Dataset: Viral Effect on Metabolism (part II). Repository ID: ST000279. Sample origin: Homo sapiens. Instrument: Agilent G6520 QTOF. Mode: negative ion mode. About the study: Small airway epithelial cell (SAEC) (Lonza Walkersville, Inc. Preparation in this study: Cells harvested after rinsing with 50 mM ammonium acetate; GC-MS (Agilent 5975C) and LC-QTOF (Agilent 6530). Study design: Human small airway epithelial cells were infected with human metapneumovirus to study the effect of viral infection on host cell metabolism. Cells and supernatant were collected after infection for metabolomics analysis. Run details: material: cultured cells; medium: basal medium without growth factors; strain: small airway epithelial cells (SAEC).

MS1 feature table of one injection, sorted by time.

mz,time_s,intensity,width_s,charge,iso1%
194.058,683,1.6e3,86,-,-
624.395,683,1.5e3,20,-,-
194.982,683,1.3e3,26,-,-
623.365,683,1.2e3,36,-,-
419.249,684,1.4e3,7,-,-
316.064,684,1.2e3,126,-,-
365.233,685,2.1e3,11,-,-
519.282,685,1.2e3,7,-,-
311.174,685,1.2e3,14,-,-
261.127,686,2.2e3,133,-,-
280.986,686,2.2e3,73,-,-
337.230,686,1.6e3,112,-,-
341.028,686,1.6e3,5,-,-
565.322,686,1.5e3,33,-,-
450.305,686,1.4e3,17,-,-
265.031,686,1.2e3,9,-,-
460.291,687,1.8e3,12,-,-
518.280,687,1.2e3,12,-,-
287.225,688,1.8e3,8,-,-
235.110,688,1.4e3,23,-,-
358.153,688,1.3e3,41,-,-
369.099,688,1.2e3,21,-,-
232.923,689,2.0e3,20,-,-
486.258,689,1.7e3,14,-,-
557.317,689,1.3e3,29,-,-
661.369,690,2.2e3,100,-,-
488.275,690,2.2e3,22,-,-
537.331,690,1.5e3,23,-,-
485.278,690,1.2e3,8,-,-
431.180,691,1.7e3,60,-,-
502.260,692,2.3e3,11,-,-
330.989,692,1.8e3,7,-,-
457.285,692,1.5e3,36,-,-
492.292,692,1.4e3,33,-,-
490.294,693,1.7e3,30,-,-
603.346,693,1.5e3,396,-,-
500.258,693,1.4e3,11,-,-
756.458,693,1.4e3,324,-,-
234.050,693,1.2e3,49,-,-
494.295,694,2.3e3,91,-,-
420.250,694,1.7e3,13,-,-
334.147,694,1.7e3,18,-,-
419.246,694,1.6e3,12,-,-
544.299,694,1.4e3,25,-,-
347.214,695,2.2e3,64,-,-
277.055,695,1.7e3,44,-,-
621.354,695,1.5e3,77,-,-
491.284,695,1.3e3,14,-,-
519.290,695,1.2e3,18,-,-
254.023,696,1.5e3,33,-,-
192.903,696,1.4e3,117,-,-
445.273,697,1.8e3,10,-,-
501.272,697,1.7e3,6,-,-
563.347,697,1.3e3,16,-,-
639.340,697,1.3e3,41,-,-
476.317,698,2.1e3,9,-,-
446.260,698,1.9e3,27,-,-
477.306,698,1.4e3,19,-,-
610.352,698,1.2e3,61,-,-
281.250,699,2.0e3,9,-,-
637.355,699,1.8e3,54,-,-
486.251,699,1.8e3,8,-,-
235.045,699,1.5e3,15,-,-
665.344,699,1.5e3,7,-,-
217.102,699,1.3e3,55,-,-
469.264,699,1.2e3,22,-,-
462.280,701,2.0e3,113,-,-
621.354,701,1.8e3,164,-,-
116.998,701,1.4e3,42,-,-
661.371,702,2.4e3,157,-,-
306.151,703,1.3e3,13,-,-
262.076,704,2.2e3,79,-,-
347.218,704,1.8e3,6,-,-
665.340,704,1.6e3,122,-,-
528.278,704,1.3e3,33,-,-
501.267,705,1.8e3,17,-,-
545.296,705,1.5e3,43,-,-
429.251,705,1.3e3,8,-,-
430.973,705,1.2e3,57,-,-
273.018,705,1.2e3,54,-,-
132.937,706,2.4e3,186,-,-
156.988,706,1.4e3,29,-,-
543.297,707,1.7e3,99,-,-
287.229,707,1.6e3,13,-,-
664.350,707,1.4e3,25,-,-
516.286,708,1.9e3,67,-,-
327.017,708,1.7e3,67,-,-
419.241,708,1.4e3,7,-,-
194.056,708,1.3e3,11,-,-
532.304,708,1.2e3,20,-,-
415.264,708,1.2e3,17,-,-
445.265,709,1.9e3,16,-,-
557.323,709,1.2e3,8,-,-
555.305,709,1.2e3,15,-,-
531.289,710,2.0e3,130,-,-
460.287,710,1.9e3,19,-,-
499.278,710,1.5e3,11,-,-
325.193,710,1.4e3,10,-,-
532.294,710,1.2e3,7,-,-
589.358,710,1.2e3,28,-,-
496.269,710,1.2e3,17,-,-
474.266,711,2.3e3,27,-,-
420.256,712,1.6e3,18,-,-
347.089,712,1.4e3,72,-,-
450.298,712,1.4e3,9,-,-
502.339,712,1.3e3,16,-,-
311.168,712,1.2e3,4,-,-
468.258,712,1.2e3,16,-,-
446.252,713,1.9e3,14,-,-
527.281,713,1.2e3,15,-,-
584.339,713,1.2e3,44,-,-
505.278,715,1.6e3,16,-,-
297.206,715,1.2e3,9,-,-
431.264,715,1.2e3,6,-,-
444.247,716,2.0e3,52,-,-
263.105,716,1.7e3,45,-,-
556.324,716,1.5e3,6,-,-
341.031,716,1.4e3,33,-,-
541.301,716,1.2e3,18,-,-
474.262,717,2.3e3,34,-,-
530.296,717,1.8e3,39,-,-
636.360,717,1.7e3,142,-,-
317.097,717,1.7e3,60,-,-
565.324,717,1.7e3,48,-,-
325.188,717,1.4e3,24,-,-
443.278,717,1.3e3,17,-,-
539.314,718,1.4e3,22,-,-
542.300,718,1.2e3,13,-,-
318.148,719,1.9e3,84,-,-
450.306,719,1.7e3,34,-,-
277.058,719,1.7e3,13,-,-
429.262,719,1.3e3,19,-,-
318.262,720,1.5e3,61,-,-
490.296,721,1.8e3,17,-,-
519.291,721,1.4e3,28,-,-
464.288,721,1.3e3,17,-,-
486.256,722,1.8e3,99,-,-
544.305,722,1.3e3,23,-,-
533.274,722,1.2e3,18,-,-
391.244,723,2.4e3,60,-,-
491.278,723,1.6e3,29,-,-
420.248,723,1.6e3,16,-,-
349.191,723,1.2e3,28,-,-
497.278,724,2.4e3,260,-,-
174.958,724,2.4e3,83,-,-
446.257,724,2.0e3,14,-,-
341.031,724,1.6e3,63,-,-
477.305,724,1.3e3,14,-,-
688.383,725,1.3e3,7,-,-
469.264,725,1.2e3,33,-,-
594.323,725,1.2e3,18,-,-
211.065,726,1.8e3,53,-,-
415.269,726,1.3e3,9,-,-
490.289,727,2.1e3,37,-,-
538.325,727,1.7e3,83,-,-
495.281,727,1.5e3,20,-,-
468.267,727,1.3e3,5,-,-
194.985,727,1.3e3,47,-,-
566.313,727,1.3e3,67,-,-
623.366,727,1.2e3,13,-,-
563.351,728,1.6e3,31,-,-
369.102,728,1.4e3,31,-,-
539.310,728,1.4e3,70,-,-
504.280,728,1.4e3,9,-,-
532.301,728,1.2e3,10,-,-
494.287,729,1.8e3,10,-,-
528.276,729,1.6e3,73,-,-
419.246,729,1.5e3,17,-,-
178.985,729,1.4e3,97,-,-
156.987,729,1.3e3,33,-,-
499.281,729,1.3e3,8,-,-
533.263,729,1.2e3,11,-,-
537.333,730,2.1e3,61,-,-
277.060,730,1.7e3,9,-,-
650.417,730,1.6e3,66,-,-
436.274,730,1.3e3,22,-,-
286.101,731,2.1e3,6,-,-
221.030,731,1.6e3,25,-,-
498.273,731,1.3e3,91,-,-
450.302,732,1.9e3,8,-,-
494.292,732,1.9e3,12,-,-
592.330,732,1.7e3,121,-,-
112.987,732,1.2e3,63,-,-
564.343,733,1.8e3,228,-,-
505.276,733,1.6e3,16,-,-
574.308,733,1.4e3,8,-,-
257.049,733,1.3e3,8,-,-
380.976,733,1.2e3,69,-,-
485.270,733,1.2e3,24,-,-
511.310,734,2.4e3,44,-,-
130.995,734,2.3e3,91,-,-
174.956,734,2.1e3,8,-,-
662.371,734,1.9e3,124,-,-
420.255,734,1.8e3,20,-,-
495.277,734,1.5e3,37,-,-
220.888,734,1.2e3,82,-,-
469.257,734,1.2e3,8,-,-
511.316,735,2.4e3,15,-,-
445.272,735,2.0e3,39,-,-
210.915,735,1.7e3,49,-,-
664.352,735,1.4e3,35,-,-
492.298,735,1.3e3,29,-,-
276.050,735,1.2e3,10,-,-
230.993,736,2.4e3,26,-,-
583.353,737,2.4e3,92,-,-
530.301,737,1.8e3,121,-,-
405.317,737,1.2e3,24,-,-
375.191,737,1.2e3,18,-,-
327.016,738,1.7e3,23,-,-
423.313,738,1.5e3,7,-,-
545.303,738,1.4e3,8,-,-
419.246,739,1.5e3,7,-,-
307.016,739,1.4e3,26,-,-
555.314,739,1.2e3,9,-,-
516.282,740,2.0e3,13,-,-
263.106,740,1.9e3,16,-,-
364.236,740,1.7e3,105,-,-
383.120,740,1.2e3,20,-,-
625.395,741,2.1e3,68,-,-
462.282,741,2.0e3,27,-,-
221.034,741,1.8e3,11,-,-
545.292,741,1.3e3,21,-,-
689.378,741,1.3e3,44,-,-
297.202,741,1.2e3,8,-,-
474.268,742,2.2e3,27,-,-
450.308,742,2.0e3,10,-,-
132.013,742,1.2e3,7,-,-
679.375,742,1.2e3,128,-,-
464.286,742,1.2e3,11,-,-
540.313,743,1.9e3,126,-,-
277.057,743,1.9e3,17,-,-
490.285,743,1.9e3,7,-,-
436.281,744,1.3e3,15,-,-
334.145,745,2.3e3,63,-,-
457.288,746,2.0e3,40,-,-
543.299,746,1.5e3,90,-,-
327.024,746,1.4e3,10,-,-
583.351,747,2.1e3,10,-,-
538.325,747,2.0e3,59,-,-
647.362,747,1.2e3,32,-,-
235.047,748,1.5e3,12,-,-
516.287,749,1.9e3,16,-,-
499.279,749,1.9e3,26,-,-
281.251,749,1.7e3,19,-,-
619.335,749,1.5e3,64,-,-
500.270,749,1.4e3,25,-,-
431.178,749,1.4e3,7,-,-
544.301,749,1.3e3,53,-,-
490.298,750,2.2e3,6,-,-
505.278,750,1.6e3,20,-,-
633.390,750,1.2e3,89,-,-
325.188,750,1.2e3,22,-,-
174.959,751,2.4e3,19,-,-
419.248,751,1.7e3,17,-,-
415.268,751,1.4e3,18,-,-
116.999,751,1.2e3,47,-,-
638.353,751,1.2e3,28,-,-
294.182,752,1.7e3,126,-,-
532.295,752,1.4e3,5,-,-
491.284,752,1.4e3,17,-,-
574.316,752,1.3e3,32,-,-
558.320,752,1.2e3,68,-,-
420.249,753,1.6e3,13,-,-
369.101,753,1.4e3,36,-,-
436.276,753,1.4e3,12,-,-
689.378,753,1.2e3,128,-,-
217.102,754,1.3e3,36,-,-
261.059,756,1.7e3,51,-,-
557.318,756,1.4e3,49,-,-
307.019,756,1.3e3,16,-,-
225.078,757,2.2e3,8,-,-
541.302,757,1.2e3,28,-,-
248.049,758,1.7e3,24,-,-
773.468,758,1.5e3,284,-,-
431.275,758,1.3e3,16,-,-
276.050,758,1.3e3,40,-,-
545.301,758,1.2e3,6,-,-
277.056,759,1.8e3,16,-,-
263.107,759,1.6e3,6,-,-
409.279,759,1.4e3,15,-,-
445.272,761,2.1e3,21,-,-
565.317,761,1.8e3,17,-,-
309.083,761,1.5e3,51,-,-
429.261,762,1.4e3,36,-,-
519.295,762,1.2e3,20,-,-
450.309,763,2.2e3,16,-,-
430.248,763,1.6e3,93,-,-
511.303,764,2.0e3,18,-,-
262.076,765,2.4e3,47,-,-
556.321,766,1.8e3,64,-,-
533.269,766,1.4e3,34,-,-
317.094,767,1.2e3,22,-,-
321.208,768,2.2e3,95,-,-
420.250,768,1.9e3,10,-,-
500.271,769,1.3e3,10,-,-
289.111,769,1.2e3,18,-,-
474.270,770,2.1e3,73,-,-
255.023,770,1.8e3,130,-,-
491.285,770,1.6e3,10,-,-
361.190,771,1.8e3,94,-,-
446.255,771,1.8e3,13,-,-
537.330,772,1.6e3,10,-,-
317.098,772,1.4e3,30,-,-
258.922,773,1.3e3,77,-,-
495.282,773,1.3e3,13,-,-
269.246,773,1.2e3,11,-,-
565.326,774,1.8e3,32,-,-
431.270,774,1.6e3,17,-,-
221.030,774,1.6e3,28,-,-
375.185,774,1.2e3,63,-,-
330.987,775,2.0e3,67,-,-
563.352,775,1.8e3,69,-,-
195.038,775,1.7e3,103,-,-
557.323,775,1.4e3,32,-,-
664.349,775,1.4e3,30,-,-
501.270,776,2.1e3,107,-,-
462.279,776,2.0e3,10,-,-
436.277,777,1.7e3,10,-,-
409.281,777,1.4e3,12,-,-
431.178,777,1.4e3,10,-,-
542.296,777,1.4e3,16,-,-
485.276,777,1.3e3,17,-,-
540.311,778,2.2e3,31,-,-
388.132,778,1.9e3,13,-,-
415.273,778,1.8e3,53,-,-
221.033,778,1.7e3,6,-,-
176.982,778,1.5e3,8,-,-
533.271,778,1.3e3,10,-,-
307.014,778,1.3e3,32,-,-
540.317,779,1.9e3,10,-,-
277.060,779,1.8e3,38,-,-
544.304,779,1.3e3,36,-,-
518.294,779,1.2e3,16,-,-
405.317,780,1.4e3,166,-,-
562.035,781,2.3e3,13,-,-
578.009,781,2.1e3,11,-,-
511.297,781,1.7e3,5,-,-
377.191,781,1.6e3,105,-,-
444.245,782,2.0e3,14,-,-
419.247,782,1.6e3,9,-,-
502.341,782,1.5e3,11,-,-
499.286,783,1.7e3,36,-,-
420.252,783,1.7e3,24,-,-
505.281,783,1.6e3,14,-,-
504.286,783,1.4e3,41,-,-
584.341,783,1.3e3,91,-,-
626.394,783,1.2e3,24,-,-
327.015,784,1.5e3,7,-,-
494.278,784,1.2e3,14,-,-
623.365,785,1.3e3,38,-,-
518.289,785,1.2e3,6,-,-
289.107,785,1.2e3,10,-,-
156.947,786,1.7e3,23,-,-
318.150,787,1.7e3,18,-,-
565.316,788,1.8e3,9,-,-
211.065,788,1.5e3,85,-,-
263.038,789,2.3e3,17,-,-
423.314,789,2.1e3,14,-,-
504.279,789,1.5e3,12,-,-
221.034,790,1.5e3,8,-,-
464.292,790,1.5e3,24,-,-
507.311,790,1.3e3,7,-,-
420.257,791,2.0e3,19,-,-
327.019,791,1.7e3,14,-,-
471.265,792,2.4e3,287,-,-
491.281,792,1.6e3,24,-,-
556.322,792,1.5e3,21,-,-
248.047,792,1.3e3,4,-,-
600.378,793,1.9e3,308,-,-
253.219,793,1.5e3,8,-,-
464.284,794,1.4e3,11,-,-
592.330,795,2.0e3,61,-,-
397.139,795,1.3e3,6,-,-
377.190,796,1.7e3,42,-,-
369.101,796,1.5e3,79,-,-
533.266,796,1.3e3,10,-,-
555.297,796,1.2e3,9,-,-
444.251,797,2.0e3,22,-,-
664.356,798,1.3e3,29,-,-
286.048,799,1.9e3,199,-,-
566.315,799,1.5e3,34,-,-
337.228,799,1.3e3,42,-,-
195.036,800,2.3e3,55,-,-
446.263,800,1.9e3,32,-,-
383.121,800,1.3e3,41,-,-
431.275,801,1.8e3,21,-,-
258.921,801,1.6e3,9,-,-
312.988,801,1.6e3,156,-,-
431.183,801,1.4e3,19,-,-
617.363,801,1.2e3,81,-,-
404.232,802,2.1e3,198,-,-
263.104,802,2.0e3,135,-,-
650.421,802,1.8e3,74,-,-
423.275,802,1.5e3,7,-,-
623.359,802,1.3e3,10,-,-
397.146,802,1.2e3,40,-,-
429.261,803,1.6e3,74,-,-
359.199,803,1.2e3,25,-,-
276.053,803,1.2e3,14,-,-
516.291,804,1.9e3,80,-,-
